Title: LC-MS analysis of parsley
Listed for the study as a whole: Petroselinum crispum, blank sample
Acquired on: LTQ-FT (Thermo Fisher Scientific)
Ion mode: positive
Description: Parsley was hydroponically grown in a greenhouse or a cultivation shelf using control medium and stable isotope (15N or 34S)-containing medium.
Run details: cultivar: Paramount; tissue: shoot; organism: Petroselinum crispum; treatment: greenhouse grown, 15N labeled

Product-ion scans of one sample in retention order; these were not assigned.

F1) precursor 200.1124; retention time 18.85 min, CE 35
m_z = [92.9862, 98.0569, 107.9904, 111.9338, 122.0753, 154.1427, 158.8621, 172.0499, 182.0041, 183.0504]
ab = [5, 4, 4, 4, 4, 3, 10, 6, 46, 100]

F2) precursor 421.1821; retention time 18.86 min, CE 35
m_z = [137.0677, 147.0923, 165.0087, 183.0206, 402.8680]
ab = [6, 2, 13, 100, 3]

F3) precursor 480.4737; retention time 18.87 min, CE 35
m_z = [165.1843, 182.0500, 183.0487, 183.9467, 319.1224, 350.0232, 376.1049, 435.0553, 444.0571, 462.8454]
ab = [100, 82, 100, 28, 38, 41, 40, 46, 29, 54]

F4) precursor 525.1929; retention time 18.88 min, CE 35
m_z = [165.0156, 183.0594, 348.8846, 507.0113]
ab = [13, 100, 6, 3]

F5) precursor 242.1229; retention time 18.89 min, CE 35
m_z = [121.1091, 145.0847, 177.0115, 182.9836, 195.9862, 197.0492, 200.8099, 214.1108, 224.0869, 224.9946]
ab = [10, 7, 10, 100, 15, 10, 14, 10, 72, 28]

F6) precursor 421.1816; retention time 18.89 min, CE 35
m_z = [137.0447, 165.0076, 182.9541, 403.1135]
ab = [4, 14, 100, 3]

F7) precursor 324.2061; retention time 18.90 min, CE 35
m_z = [212.1320, 268.1627]
ab = [3, 100]

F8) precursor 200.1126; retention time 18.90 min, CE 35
m_z = [72.0182, 112.0320, 129.9970, 153.9769, 157.9683, 158.9188, 172.0282, 181.8923, 183.0756, 183.9083]
ab = [7, 14, 6, 13, 14, 48, 11, 78, 100, 8]

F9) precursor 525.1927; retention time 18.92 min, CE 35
m_z = [164.9838, 183.0188, 349.1386, 507.1215]
ab = [12, 100, 6, 4]

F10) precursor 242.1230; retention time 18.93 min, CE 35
m_z = [83.8932, 129.0471, 154.1803, 182.9393, 195.9987, 197.0791, 213.9124, 221.1637, 223.9566, 225.0395]
ab = [15, 10, 9, 100, 20, 15, 16, 21, 92, 47]

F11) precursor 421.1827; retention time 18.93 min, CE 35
m_z = [136.9281, 147.0204, 165.0186, 183.0594, 377.2208, 402.8308]
ab = [8, 3, 13, 100, 2, 4]

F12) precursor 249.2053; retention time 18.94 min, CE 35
m_z = [100.9690, 115.0453, 116.9270, 148.9242, 172.9473, 175.0147, 203.1040, 207.1673, 221.1112, 231.0200]
ab = [7, 23, 11, 2, 100, 9, 4, 2, 5, 47]

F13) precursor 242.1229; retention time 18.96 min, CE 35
m_z = [145.1202, 172.0315, 182.9221, 197.0499, 200.9473, 213.8681, 221.2030, 223.2612, 224.0655, 225.0146]
ab = [9, 8, 100, 14, 22, 15, 11, 16, 57, 32]

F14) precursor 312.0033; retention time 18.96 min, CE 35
m_z = [162.9514, 171.0991, 180.9993, 189.1764, 253.0977, 270.8701, 283.2685, 293.1604, 294.0849, 295.1481]
ab = [3, 3, 10, 5, 2, 100, 3, 6, 6, 3]

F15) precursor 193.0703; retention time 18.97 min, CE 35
m_z = [123.1328, 128.8915, 132.9997, 146.9404, 149.0983, 150.9406, 156.9448, 162.9682, 165.1019, 174.9844]
ab = [3, 9, 2, 100, 9, 5, 42, 6, 25, 70]

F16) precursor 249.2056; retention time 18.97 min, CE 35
m_z = [87.0132, 100.9275, 114.9085, 116.9638, 172.9939, 175.1030, 202.9793, 213.0688, 221.2006, 231.0474]
ab = [4, 5, 29, 9, 100, 9, 11, 5, 6, 48]

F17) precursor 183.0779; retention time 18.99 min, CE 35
m_z = [129.0085, 136.9745, 141.9461, 146.9953, 164.9324]
ab = [3, 17, 2, 17, 100]

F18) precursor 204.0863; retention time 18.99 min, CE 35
m_z = [59.9361, 113.9993, 125.9922, 143.9997, 145.0375, 156.0898, 163.0077, 168.0527, 185.9354, 186.9835]
ab = [68, 52, 41, 29, 49, 26, 25, 100, 64, 24]

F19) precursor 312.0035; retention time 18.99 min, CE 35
m_z = [171.0567, 181.0103, 189.0618, 229.8895, 270.8777, 283.1125, 284.1964, 293.2245, 294.2089, 295.1488]
ab = [4, 9, 3, 5, 100, 4, 3, 5, 5, 3]

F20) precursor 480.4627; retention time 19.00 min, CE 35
m_z = [182.0692, 183.0319, 184.1200, 332.0335, 349.8932, 362.0782, 420.0778, 433.9049, 461.9403, 463.2414]
ab = [70, 38, 80, 39, 100, 43, 42, 35, 58, 45]

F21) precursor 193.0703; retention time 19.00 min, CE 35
m_z = [125.0058, 129.0192, 133.0179, 135.0137, 137.0835, 146.9233, 151.1290, 157.0616, 164.9897, 175.0226]
ab = [4, 4, 4, 4, 5, 100, 8, 47, 20, 67]

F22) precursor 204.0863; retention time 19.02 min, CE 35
m_z = [59.9809, 113.9562, 126.0041, 143.9594, 145.0399, 156.0622, 163.0386, 168.0341, 185.9493, 187.1231]
ab = [70, 68, 53, 22, 77, 28, 25, 100, 74, 30]

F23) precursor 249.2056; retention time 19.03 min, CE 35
m_z = [114.8903, 116.9763, 173.0040, 174.8902, 189.0114, 191.0540, 192.9999, 203.0512, 221.0302, 230.9453]
ab = [26, 20, 100, 8, 3, 2, 3, 6, 6, 40]

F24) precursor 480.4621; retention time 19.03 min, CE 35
m_z = [166.0441, 182.0077, 182.8441, 184.0477, 282.2611, 331.9731, 349.6716, 368.1741, 448.5482, 463.2221]
ab = [31, 100, 16, 61, 36, 22, 22, 18, 21, 22]

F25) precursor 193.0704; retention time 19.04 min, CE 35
m_z = [109.0035, 118.9819, 146.9326, 149.0127, 151.0666, 156.9789, 163.0675, 164.8998, 175.0077, 184.0184]
ab = [3, 3, 100, 6, 6, 47, 7, 22, 65, 6]

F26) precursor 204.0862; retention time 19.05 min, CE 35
m_z = [59.9401, 113.9872, 126.0328, 137.9852, 144.0315, 144.9675, 155.9906, 168.0806, 185.9726, 187.0079]
ab = [73, 54, 41, 24, 26, 63, 24, 100, 65, 28]

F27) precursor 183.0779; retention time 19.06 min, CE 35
m_z = [137.0839, 138.0357, 165.9742]
ab = [3, 20, 100]

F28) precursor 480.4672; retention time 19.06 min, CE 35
m_z = [146.9036, 182.0128, 183.0840, 184.0024, 233.1355, 257.1779, 349.9411, 376.0255, 392.1601, 462.6684]
ab = [36, 100, 67, 32, 27, 22, 42, 27, 26, 32]

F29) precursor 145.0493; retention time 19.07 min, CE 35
m_z = [98.9258, 126.8951]
ab = [26, 100]

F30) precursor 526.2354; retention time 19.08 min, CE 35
m_z = [165.0974, 165.9409, 182.9824, 184.1056, 351.9745, 427.7269, 485.5200, 509.2060]
ab = [20, 9, 100, 75, 8, 5, 3, 7]

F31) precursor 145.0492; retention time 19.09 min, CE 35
m_z = [84.9681, 98.9336, 126.9393]
ab = [2, 26, 100]

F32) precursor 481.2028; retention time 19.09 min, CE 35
m_z = [137.0591, 146.9614, 165.0110, 182.9661, 319.0785, 393.1496, 463.1840]
ab = [3, 2, 16, 100, 2, 2, 3]

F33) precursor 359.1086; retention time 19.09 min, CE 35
m_z = [106.0061, 197.1419, 296.2750, 297.3111, 298.2323, 314.3886, 340.3502]
ab = [4, 2, 4, 3, 4, 6, 100]

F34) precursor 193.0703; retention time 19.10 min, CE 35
m_z = [132.8356, 138.0526, 148.0305, 153.0366, 158.0229, 166.0936, 173.1526, 176.0155, 176.9890, 179.0218]
ab = [5, 5, 12, 5, 5, 7, 11, 39, 100, 8]

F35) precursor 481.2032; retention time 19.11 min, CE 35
m_z = [137.0625, 165.0536, 183.0640, 305.1355, 351.0131, 463.0709]
ab = [2, 16, 100, 2, 3, 3]

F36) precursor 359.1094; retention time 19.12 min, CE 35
m_z = [106.0276, 286.3195, 340.4223, 341.2968]
ab = [5, 3, 100, 23]

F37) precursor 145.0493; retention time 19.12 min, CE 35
m_z = [98.9469, 126.9130]
ab = [26, 100]

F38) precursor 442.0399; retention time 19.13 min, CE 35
m_z = [188.9201, 208.8943, 222.9024, 233.1172, 307.9336, 396.0916, 397.0598, 400.6742, 407.1878, 424.2001]
ab = [25, 25, 39, 33, 74, 100, 36, 41, 28, 65]

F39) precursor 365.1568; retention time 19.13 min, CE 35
m_z = [183.1415, 185.0962, 202.9919, 248.9520, 273.0235, 301.0029, 305.0683, 319.1054, 320.7390, 347.1300]
ab = [25, 60, 100, 6, 20, 8, 49, 16, 7, 38]

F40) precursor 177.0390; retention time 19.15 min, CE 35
m_z = [94.9748, 128.9118, 140.8863]
ab = [6, 6, 100]

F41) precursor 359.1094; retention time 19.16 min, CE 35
m_z = [106.0137, 197.0758, 269.2575, 340.3886, 341.4080]
ab = [3, 2, 2, 100, 29]

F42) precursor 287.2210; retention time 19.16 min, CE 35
m_z = [124.9444, 177.0826, 199.0930, 203.1437, 222.9801, 224.9511, 241.0513, 259.0367, 268.2192, 269.1870]
ab = [100, 12, 7, 13, 5, 10, 9, 11, 18, 37]

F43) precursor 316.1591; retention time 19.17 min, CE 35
m_z = [136.9892, 153.9796, 255.0117, 256.8954, 269.8285, 271.1036, 272.0148, 275.0013, 298.3159, 298.9359]
ab = [41, 15, 14, 8, 7, 18, 10, 24, 91, 100]

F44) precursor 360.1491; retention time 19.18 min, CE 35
m_z = [127.0034, 279.1462, 289.0797, 306.0151, 306.8103, 314.0634, 324.1581, 324.9553, 341.3841, 343.1906]
ab = [10, 6, 17, 7, 11, 8, 14, 100, 67, 18]

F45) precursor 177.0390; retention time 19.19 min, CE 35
m_z = [94.9937, 128.9567, 140.8846, 158.8230]
ab = [6, 7, 100, 6]

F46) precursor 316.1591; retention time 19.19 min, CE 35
m_z = [136.9196, 153.8963, 173.1688, 253.2093, 257.1935, 270.9464, 271.9814, 273.3271, 275.0768, 297.3516]
ab = [60, 16, 12, 12, 13, 34, 19, 15, 39, 100]

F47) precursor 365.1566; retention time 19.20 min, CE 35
m_z = [183.0098, 185.0558, 203.1033, 214.9394, 300.8821, 305.0219, 319.0506, 321.0609, 329.0281, 347.0410]
ab = [34, 73, 100, 9, 9, 73, 11, 9, 8, 35]

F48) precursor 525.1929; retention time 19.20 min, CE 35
m_z = [165.0200, 165.9734, 183.0639, 184.0865, 286.1385, 291.8892, 349.8196, 480.1293]
ab = [10, 19, 100, 61, 3, 2, 2, 3]

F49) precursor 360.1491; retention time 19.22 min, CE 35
m_z = [126.8741, 198.0393, 289.0307, 297.0555, 297.8739, 314.3258, 324.3730, 324.9830, 342.1175, 342.8847]
ab = [4, 8, 14, 8, 8, 8, 26, 83, 24, 100]

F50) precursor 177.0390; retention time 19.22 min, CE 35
m_z = [94.8721, 129.0089, 140.9485, 158.8639]
ab = [5, 6, 100, 6]

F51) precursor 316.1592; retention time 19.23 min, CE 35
m_z = [137.0102, 173.0237, 227.0375, 270.0622, 271.1710, 275.0636, 287.3456, 298.2060, 298.8933, 301.0777]
ab = [20, 5, 7, 5, 4, 15, 10, 28, 100, 4]

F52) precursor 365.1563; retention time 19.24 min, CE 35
m_z = [165.0349, 182.9300, 185.0270, 203.0095, 249.0015, 273.0516, 303.1186, 305.0509, 337.3560, 346.9667]
ab = [7, 33, 67, 100, 9, 7, 10, 40, 12, 17]

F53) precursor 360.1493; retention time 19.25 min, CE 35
m_z = [106.0368, 289.0738, 306.9781, 314.0638, 315.0425, 315.8277, 324.7874, 341.3927, 342.3474, 342.9627]
ab = [4, 7, 5, 6, 7, 8, 100, 84, 20, 46]

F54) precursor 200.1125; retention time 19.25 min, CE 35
m_z = [100.0542, 107.0676, 115.1149, 126.0748, 155.8643, 158.8827, 164.0708, 181.9528, 183.0131, 190.8547]
ab = [6, 4, 5, 6, 4, 6, 4, 45, 100, 4]

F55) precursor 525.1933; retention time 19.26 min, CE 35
m_z = [165.0595, 166.0059, 183.0318, 184.1390, 346.1441, 350.0757, 352.0939, 372.3520, 393.4070, 508.8328]
ab = [12, 16, 100, 75, 8, 4, 6, 5, 4, 3]

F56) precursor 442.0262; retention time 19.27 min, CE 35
m_z = [154.0621, 261.1031, 298.3340, 323.3117, 325.2987, 369.0126, 383.3529, 405.0092, 413.3923, 424.3769]
ab = [71, 49, 51, 55, 65, 48, 66, 85, 46, 100]

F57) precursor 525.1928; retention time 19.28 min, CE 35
m_z = [164.8963, 182.9862, 345.0512, 349.2182, 507.0355]
ab = [19, 100, 3, 3, 3]

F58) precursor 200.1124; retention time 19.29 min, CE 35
m_z = [82.9457, 96.9360, 112.0826, 122.0875, 140.9917, 159.0474, 172.0778, 181.0785, 181.9398, 183.0554]
ab = [6, 4, 5, 5, 4, 9, 6, 3, 36, 100]

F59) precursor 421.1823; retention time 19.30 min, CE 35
m_z = [137.0107, 164.9296, 182.9655, 360.7424, 375.0777, 402.6907, 403.3686]
ab = [6, 13, 100, 2, 2, 2, 3]

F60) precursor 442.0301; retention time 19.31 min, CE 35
m_z = [132.1660, 187.0110, 267.3116, 277.2360, 314.9639, 345.1201, 346.4018, 406.8181, 423.0476, 424.9022]
ab = [28, 33, 27, 29, 27, 25, 34, 55, 100, 66]

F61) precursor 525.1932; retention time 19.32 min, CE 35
m_z = [165.0791, 182.9827, 344.9152, 349.0103, 362.7163]
ab = [20, 100, 2, 3, 4]

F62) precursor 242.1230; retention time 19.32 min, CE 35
m_z = [122.1252, 172.0374, 177.0200, 183.0242, 196.1165, 196.8232, 201.0025, 212.0206, 224.0297, 224.9084]
ab = [4, 11, 6, 100, 12, 5, 12, 6, 64, 19]

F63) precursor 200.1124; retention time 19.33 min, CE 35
m_z = [87.9908, 96.9794, 101.9703, 121.9998, 130.0767, 135.9678, 158.9279, 168.1474, 181.9708, 182.9187]
ab = [3, 7, 5, 5, 7, 6, 17, 4, 54, 100]

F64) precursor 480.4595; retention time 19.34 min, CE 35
m_z = [165.0756, 182.1128, 183.1524, 302.9355, 349.9457, 382.0610, 408.7789, 433.9878, 462.1613, 463.1501]
ab = [39, 100, 44, 13, 50, 20, 13, 13, 19, 44]

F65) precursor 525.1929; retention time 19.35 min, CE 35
m_z = [164.9875, 183.0754, 344.8846, 349.0754, 362.7880, 506.9308]
ab = [10, 100, 3, 3, 4, 2]

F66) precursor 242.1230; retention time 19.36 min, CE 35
m_z = [169.9989, 171.0783, 182.8662, 196.0442, 196.9845, 200.8646, 206.1789, 223.9351, 224.9784, 233.2135]
ab = [6, 8, 100, 14, 10, 14, 13, 88, 24, 6]

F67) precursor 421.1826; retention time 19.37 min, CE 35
m_z = [136.9910, 164.9834, 183.0779, 227.0612, 375.2050, 402.7503, 403.3799]
ab = [7, 13, 100, 5, 2, 4, 6]

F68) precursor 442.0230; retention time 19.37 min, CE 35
m_z = [204.8914, 273.2628, 291.0702, 362.9176, 367.9031, 395.3190, 395.9668, 423.3932, 424.2326, 425.0047]
ab = [51, 38, 34, 41, 37, 37, 63, 100, 67, 62]

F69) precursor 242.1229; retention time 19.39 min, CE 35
m_z = [177.0235, 183.0356, 196.1126, 197.0966, 199.1485, 200.9831, 210.0083, 214.0273, 223.9593, 224.9460]
ab = [5, 100, 16, 6, 5, 16, 5, 8, 49, 38]

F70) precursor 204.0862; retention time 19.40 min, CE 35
m_z = [114.0154, 126.0420, 137.9986, 144.1292, 145.0650, 156.0264, 162.9440, 168.0573, 185.9378, 187.0503]
ab = [65, 52, 33, 29, 67, 26, 35, 100, 67, 30]

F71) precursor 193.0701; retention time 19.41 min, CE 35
m_z = [128.9751, 137.0167, 146.8207, 149.0861, 151.0359, 156.9740, 162.9122, 164.9391, 174.9590, 177.0610]
ab = [10, 5, 100, 6, 6, 37, 3, 18, 41, 3]

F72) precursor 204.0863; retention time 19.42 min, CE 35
m_z = [59.8922, 113.9259, 125.8957, 138.0482, 144.9393, 156.0325, 163.0618, 167.9371, 186.0012, 187.0207]
ab = [77, 60, 53, 22, 76, 19, 26, 100, 60, 28]

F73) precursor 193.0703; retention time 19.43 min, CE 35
m_z = [116.9075, 128.9323, 135.0150, 146.9225, 148.9721, 150.9878, 156.9106, 164.1353, 164.9683, 174.8978]
ab = [5, 11, 6, 100, 5, 4, 45, 6, 24, 62]

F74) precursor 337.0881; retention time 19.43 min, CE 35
m_z = [131.0395, 202.8782, 207.0321, 277.0400, 283.1001, 290.9377, 309.1653, 319.1082, 320.0963, 328.3065]
ab = [37, 10, 23, 17, 9, 19, 32, 100, 8, 12]

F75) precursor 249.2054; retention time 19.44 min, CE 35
m_z = [100.9822, 114.8507, 116.9629, 123.0357, 172.9753, 174.8864, 193.0874, 203.0609, 221.1087, 231.1385]
ab = [8, 29, 14, 3, 100, 8, 3, 6, 3, 33]

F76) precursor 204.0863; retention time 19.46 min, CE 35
m_z = [59.9451, 113.9996, 125.9398, 143.9738, 144.9157, 156.0379, 162.9808, 167.9719, 186.0261, 187.0701]
ab = [88, 85, 61, 33, 85, 34, 36, 100, 70, 41]

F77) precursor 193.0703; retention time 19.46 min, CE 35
m_z = [128.9530, 134.8789, 137.1057, 147.0188, 149.0851, 151.0987, 156.8108, 162.9564, 164.9187, 174.9349]
ab = [8, 4, 7, 100, 4, 5, 50, 5, 27, 63]

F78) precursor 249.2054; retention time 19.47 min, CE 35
m_z = [100.8924, 114.8983, 116.9131, 151.0403, 173.0916, 174.8886, 189.0368, 193.0635, 202.9804, 230.9567]
ab = [5, 35, 14, 3, 100, 11, 4, 3, 9, 42]

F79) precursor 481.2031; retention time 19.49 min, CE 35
m_z = [137.0500, 147.0519, 164.9882, 183.0396, 463.1483]
ab = [4, 4, 19, 100, 3]

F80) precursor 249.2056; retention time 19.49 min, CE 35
m_z = [101.0259, 114.9119, 116.9404, 132.8697, 173.0296, 175.1020, 193.1039, 203.0951, 220.9422, 231.0430]
ab = [4, 33, 10, 2, 100, 5, 2, 7, 3, 30]

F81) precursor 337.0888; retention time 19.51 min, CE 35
m_z = [125.0734, 131.1138, 157.0496, 175.0606, 188.8625, 207.1325, 261.2498, 291.1567, 308.9575, 319.0178]
ab = [18, 25, 15, 16, 26, 38, 20, 34, 24, 100]

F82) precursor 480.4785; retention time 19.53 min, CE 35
m_z = [165.9379, 182.1645, 183.1836, 283.2729, 297.0367, 298.0686, 304.2698, 383.0220, 419.8283, 462.2481]
ab = [13, 100, 37, 19, 12, 20, 19, 12, 15, 40]

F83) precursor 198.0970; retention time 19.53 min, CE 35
m_z = [68.9814, 80.9714, 92.9827, 94.9423, 96.9402, 99.9729, 107.0794, 111.0156, 121.0364, 180.0778]
ab = [53, 51, 40, 51, 100, 43, 59, 38, 57, 57]

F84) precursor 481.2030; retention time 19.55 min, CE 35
m_z = [137.0722, 147.0570, 165.0211, 183.0414, 463.3499]
ab = [4, 5, 19, 100, 6]

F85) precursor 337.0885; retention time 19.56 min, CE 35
m_z = [131.0099, 207.0721, 270.0148, 276.8366, 291.0365, 292.7733, 294.1416, 296.2958, 309.0769, 319.0341]
ab = [14, 40, 15, 44, 31, 14, 13, 15, 53, 100]

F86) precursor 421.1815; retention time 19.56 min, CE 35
m_z = [164.9684, 183.0088, 361.1520, 402.8147, 403.6999]
ab = [15, 100, 2, 3, 2]

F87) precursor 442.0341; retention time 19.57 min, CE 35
m_z = [209.0672, 308.1015, 315.3497, 353.9582, 356.0147, 363.3706, 383.2962, 396.2529, 423.5183, 424.4748]
ab = [26, 20, 73, 23, 34, 20, 31, 61, 100, 44]

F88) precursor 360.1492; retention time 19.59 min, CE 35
m_z = [180.1271, 198.0104, 276.1762, 288.9995, 307.0645, 315.3428, 324.0123, 324.8374, 341.0281, 342.7877]
ab = [4, 6, 4, 12, 13, 4, 17, 100, 6, 65]

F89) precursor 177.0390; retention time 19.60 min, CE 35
m_z = [94.9367, 128.8940, 140.9112, 148.9210, 158.9388]
ab = [5, 6, 100, 4, 8]

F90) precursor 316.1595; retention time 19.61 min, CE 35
m_z = [136.8580, 217.2735, 256.9514, 269.9449, 271.2249, 273.2645, 275.1131, 297.3673, 298.1604, 298.9652]
ab = [41, 5, 5, 19, 15, 10, 27, 41, 45, 100]

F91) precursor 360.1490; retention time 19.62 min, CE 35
m_z = [276.7758, 288.9172, 297.3461, 298.3667, 307.1540, 313.7156, 324.1038, 324.9350, 341.3851, 342.6833]
ab = [3, 10, 9, 4, 4, 7, 11, 71, 65, 100]

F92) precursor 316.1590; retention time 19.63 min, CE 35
m_z = [136.9302, 153.9538, 269.8427, 271.0314, 274.1837, 274.9917, 287.2720, 288.0181, 298.0416, 298.7547]
ab = [17, 6, 7, 11, 5, 16, 13, 6, 5, 100]

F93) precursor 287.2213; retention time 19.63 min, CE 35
m_z = [124.9626, 134.9887, 174.9969, 203.0429, 223.0049, 225.0528, 241.0207, 259.2182, 268.3268, 269.1274]
ab = [100, 5, 4, 12, 4, 6, 13, 6, 24, 19]

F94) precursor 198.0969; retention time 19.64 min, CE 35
m_z = [68.9596, 80.9260, 83.0415, 93.0181, 94.9418, 97.0230, 107.0399, 114.0721, 120.9726, 179.9641]
ab = [43, 52, 100, 55, 36, 99, 68, 42, 60, 70]

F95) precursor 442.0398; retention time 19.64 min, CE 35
m_z = [233.0147, 267.0668, 282.9934, 327.0518, 381.0564, 395.8958, 397.0370, 413.7210, 423.2689, 424.0779]
ab = [51, 74, 43, 47, 50, 41, 61, 56, 66, 100]

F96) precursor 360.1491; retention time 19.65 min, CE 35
m_z = [163.0687, 286.2238, 289.1075, 298.2799, 299.2524, 306.3185, 306.9844, 323.9477, 324.8271, 342.7206]
ab = [5, 5, 4, 14, 5, 15, 6, 9, 100, 91]

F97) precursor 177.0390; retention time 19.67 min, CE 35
m_z = [94.9472, 129.0070, 140.8870, 149.0443, 158.9356]
ab = [5, 8, 100, 4, 8]

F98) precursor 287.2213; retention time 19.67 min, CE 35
m_z = [124.9704, 135.0573, 174.8718, 187.0244, 203.1114, 224.9805, 241.1469, 245.1494, 258.9962, 269.3275]
ab = [100, 4, 4, 4, 12, 15, 4, 4, 4, 20]

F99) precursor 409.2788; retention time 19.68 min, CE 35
m_z = [216.9486, 233.1102, 278.9333, 311.3594, 349.2859, 365.1443, 368.1624, 381.3867, 389.0943, 391.0894]
ab = [19, 18, 25, 22, 37, 29, 17, 14, 16, 100]

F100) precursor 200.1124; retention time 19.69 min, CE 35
m_z = [84.0102, 111.9765, 115.8618, 154.1001, 156.1991, 158.8909, 164.1379, 172.0965, 182.0383, 183.0329]
ab = [10, 4, 4, 18, 4, 16, 6, 7, 68, 100]

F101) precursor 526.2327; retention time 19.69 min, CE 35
m_z = [164.9131, 166.0271, 182.9221, 183.9923, 301.2934, 333.0501, 346.2571, 382.8722, 498.9521, 508.1741]
ab = [11, 7, 100, 57, 4, 4, 5, 6, 4, 7]

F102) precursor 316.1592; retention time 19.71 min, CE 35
m_z = [137.0891, 154.1725, 253.0156, 270.9955, 275.0213, 288.1748, 297.1689, 298.1587, 298.8973, 306.7343]
ab = [16, 5, 4, 9, 11, 6, 9, 40, 100, 4]

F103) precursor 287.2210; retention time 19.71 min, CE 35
m_z = [124.9997, 153.1546, 174.8437, 199.0355, 202.9749, 224.8912, 241.0615, 259.0621, 268.3109, 269.2178]
ab = [100, 5, 6, 5, 14, 14, 7, 6, 20, 40]

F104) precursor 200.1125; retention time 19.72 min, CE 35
m_z = [98.0057, 108.0948, 122.1522, 153.9031, 159.0000, 164.2069, 172.0277, 182.0426, 183.0170, 191.0279]
ab = [8, 5, 6, 10, 17, 5, 16, 59, 100, 7]

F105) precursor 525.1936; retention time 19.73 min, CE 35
m_z = [165.0126, 183.1016, 349.0343, 479.5449]
ab = [17, 100, 5, 2]

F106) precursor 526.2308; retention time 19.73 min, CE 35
m_z = [165.0196, 165.9957, 183.0289, 184.0377, 304.1571, 345.8949, 364.9467, 427.7358, 508.5503, 509.4068]
ab = [18, 19, 100, 88, 8, 5, 7, 9, 9, 15]

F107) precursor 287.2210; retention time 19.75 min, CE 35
m_z = [124.9578, 134.9899, 199.1711, 202.9236, 224.9854, 241.1669, 243.2518, 259.2233, 268.2569, 269.1664]
ab = [100, 6, 8, 17, 16, 7, 8, 8, 21, 39]

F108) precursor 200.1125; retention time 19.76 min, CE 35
m_z = [82.1091, 85.9945, 97.0610, 98.0564, 112.1385, 121.8831, 130.1265, 158.9184, 181.9511, 182.9911]
ab = [6, 4, 4, 4, 5, 5, 4, 8, 38, 100]

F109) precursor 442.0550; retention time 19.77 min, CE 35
m_z = [195.0437, 271.2757, 301.1005, 383.0468, 385.7763, 395.4532, 396.0872, 406.7408, 423.4051, 425.4125]
ab = [74, 100, 78, 58, 51, 53, 62, 57, 49, 67]

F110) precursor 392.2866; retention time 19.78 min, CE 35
m_z = [149.0308, 149.9673, 166.9703, 168.0675, 260.7324, 279.9334, 333.1369, 346.8041, 347.9140, 374.1856]
ab = [100, 30, 14, 12, 14, 18, 13, 7, 8, 11]

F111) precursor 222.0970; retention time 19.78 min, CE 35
m_z = [152.0728, 162.9251, 176.0719, 177.9497, 180.8468, 186.8973, 194.1279, 203.2370, 204.1205, 205.0429]
ab = [100, 7, 7, 8, 20, 36, 8, 6, 35, 9]

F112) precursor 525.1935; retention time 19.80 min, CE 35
m_z = [165.0052, 183.0028, 507.2314]
ab = [14, 100, 4]

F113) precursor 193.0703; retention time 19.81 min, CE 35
m_z = [118.9665, 128.9815, 136.9864, 146.8493, 148.0938, 156.9097, 163.1732, 165.0051, 174.9657, 176.8107]
ab = [8, 8, 8, 100, 5, 52, 12, 21, 83, 6]

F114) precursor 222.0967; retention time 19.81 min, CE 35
m_z = [123.0209, 152.0363, 163.0097, 176.1689, 178.1056, 180.8052, 186.7792, 194.1025, 204.0877, 205.0084]
ab = [14, 100, 7, 10, 9, 21, 44, 7, 45, 18]

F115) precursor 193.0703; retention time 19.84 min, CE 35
m_z = [118.9460, 129.0018, 135.0904, 146.9672, 149.0476, 151.1192, 156.8391, 163.0408, 164.9610, 174.9474]
ab = [6, 7, 5, 100, 5, 3, 48, 5, 19, 48]

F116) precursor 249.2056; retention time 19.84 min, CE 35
m_z = [114.9023, 116.9496, 172.9439, 174.8283, 189.0375, 193.0966, 203.2163, 212.9648, 221.2621, 231.0428]
ab = [29, 13, 100, 10, 3, 6, 5, 3, 4, 28]

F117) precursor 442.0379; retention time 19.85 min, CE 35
m_z = [219.1893, 267.1589, 375.1488, 395.3032, 396.2348, 398.3443, 407.3174, 414.3709, 424.3062, 432.9755]
ab = [37, 27, 40, 34, 25, 28, 63, 28, 100, 35]

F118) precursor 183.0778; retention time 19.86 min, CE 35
m_z = [129.0398, 137.0873, 141.9663, 146.9885, 164.9401]
ab = [5, 15, 2, 24, 100]
